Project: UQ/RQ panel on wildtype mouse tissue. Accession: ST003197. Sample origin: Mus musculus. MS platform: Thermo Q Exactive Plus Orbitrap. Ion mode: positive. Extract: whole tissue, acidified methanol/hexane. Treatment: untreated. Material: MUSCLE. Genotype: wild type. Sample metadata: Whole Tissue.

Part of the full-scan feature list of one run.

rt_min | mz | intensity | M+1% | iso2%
0.04 | 746.589 | 2.3e4 | - | -
0.16 | 861.503 | 4.2e4 | - | -
0.16 | 601.524 | 3.3e4 | 40 | -
0.16 | 701.408 | 3.3e4 | - | -
0.16 | 818.468 | 3.2e4 | - | -
0.16 | 680.483 | 4.1e4 | 38 | -
0.32 | 816.707 | 4.0e4 | - | -
0.41 | 625.395 | 5.4e4 | 33 | -
0.41 | 669.420 | 4.9e4 | 48 | -
0.41 | 680.484 | 4.0e4 | 43 | -
0.41 | 708.505 | 3.9e4 | 39 | -
0.41 | 713.446 | 3.8e4 | - | -
0.41 | 601.523 | 3.2e4 | - | -
0.41 | 818.461 | 2.3e4 | - | -
0.41 | 757.465 | 2.2e4 | - | -
0.41 | 752.529 | 2.1e4 | - | -
0.41 | 828.546 | 2.0e4 | - | -
0.42 | 848.509 | 2.1e4 | 91 | -
0.43 | 804.991 | 5.3e4 | 22 | -
0.43 | 826.496 | 4.4e4 | 95 | -
0.43 | 740.926 | 2.6e4 | 45 | -
0.43 | 696.900 | 4.5e4 | 67 | -
0.43 | 762.940 | 2.2e4 | 32 | -
0.43 | 707.929 | 2.1e4 | - | -
0.44 | 717.941 | 4.1e4 | - | -
0.44 | 783.471 | 3.3e4 | - | -
0.44 | 707.922 | 2.4e4 | - | -
0.44 | 741.428 | 2.4e4 | - | -
0.44 | 816.570 | 2.2e4 | - | -
0.44 | 630.861 | 4.9e4 | - | -
0.44 | 719.413 | 3.1e4 | 44 | -
0.44 | 685.911 | 2.9e4 | 57 | -
0.44 | 652.874 | 5.1e4 | 66 | -
0.44 | 608.848 | 4.9e4 | 67 | -
0.44 | 641.885 | 4.6e4 | 88 | -
0.44 | 701.407 | 2.5e4 | - | -
0.44 | 655.381 | 2.1e4 | - | -
0.45 | 619.872 | 5.1e4 | 32 | -
0.45 | 674.887 | 4.8e4 | 76 | -
0.45 | 611.355 | 2.1e4 | 70 | -
0.45 | 663.899 | 3.7e4 | 39 | -
0.45 | 718.914 | 3.6e4 | - | -
0.45 | 620.355 | 3.0e4 | - | -
0.46 | 816.557 | 2.3e4 | - | -
0.46 | 817.717 | 2.2e4 | - | -
0.47 | 814.682 | 2.6e4 | - | -
0.47 | 768.567 | 2.4e4 | - | -
0.47 | 832.589 | 3.4e4 | - | -
0.47 | 776.562 | 3.0e4 | - | -
0.47 | 886.521 | 2.4e4 | - | -
0.47 | 816.572 | 2.2e4 | - | -
0.48 | 813.542 | 5.1e4 | - | -
0.48 | 620.441 | 2.8e4 | 37 | -
0.48 | 930.549 | 2.6e4 | - | -
0.48 | 708.510 | 2.6e4 | - | -
0.48 | 974.577 | 3.1e4 | - | -
0.48 | 872.718 | 3.1e4 | - | -
0.48 | 720.571 | 3.0e4 | - | -
0.48 | 620.452 | 2.9e4 | - | -
0.48 | 718.569 | 2.4e4 | 41 | -
0.48 | 833.590 | 2.3e4 | - | -
0.48 | 784.468 | 4.4e4 | - | -
0.48 | 728.562 | 3.0e4 | 48 | 60
0.48 | 787.617 | 3.0e4 | - | -
0.48 | 828.536 | 2.9e4 | 34 | -
0.48 | 817.453 | 2.4e4 | - | -
0.48 | 748.512 | 2.2e4 | - | -
0.48 | 746.587 | 3.9e4 | - | -
0.48 | 741.473 | 3.9e4 | - | -
0.48 | 631.361 | 3.8e4 | 40 | 35
0.48 | 868.495 | 3.0e4 | 68 | -
0.48 | 778.570 | 2.6e4 | 46 | -
0.48 | 809.585 | 2.1e4 | - | -
0.49 | 810.602 | 3.0e4 | 44 | -
0.49 | 613.345 | 2.8e4 | 28 | -
0.49 | 609.310 | 3.1e4 | 30 | -
0.59 | 669.421 | 5.1e4 | 35 | -
0.59 | 713.445 | 3.8e4 | - | -
0.59 | 701.408 | 3.5e4 | 39 | -
0.59 | 708.502 | 3.3e4 | 38 | -
0.59 | 680.483 | 2.8e4 | - | -
0.62 | 895.572 | 5.6e4 | 91 | -
0.62 | 917.588 | 2.7e4 | 98 | -
0.63 | 816.703 | 4.1e4 | - | -
0.63 | 839.556 | 2.3e4 | - | -
0.63 | 832.011 | 2.3e4 | 47 | -
0.63 | 787.984 | 3.2e4 | - | -
0.63 | 628.541 | 5.4e4 | - | -
0.63 | 787.009 | 4.1e4 | - | -
0.63 | 809.998 | 3.0e4 | 69 | -
0.63 | 764.999 | 4.8e4 | - | -
0.64 | 809.023 | 4.0e4 | - | -
0.64 | 816.712 | 4.0e4 | - | -
0.64 | 766.555 | 3.7e4 | - | -
0.64 | 720.972 | 4.2e4 | - | -
0.64 | 765.972 | 3.9e4 | 41 | -
0.64 | 743.957 | 3.8e4 | 38 | -
0.64 | 732.968 | 2.4e4 | - | -
0.64 | 710.956 | 2.4e4 | - | -
0.65 | 721.945 | 3.8e4 | - | -
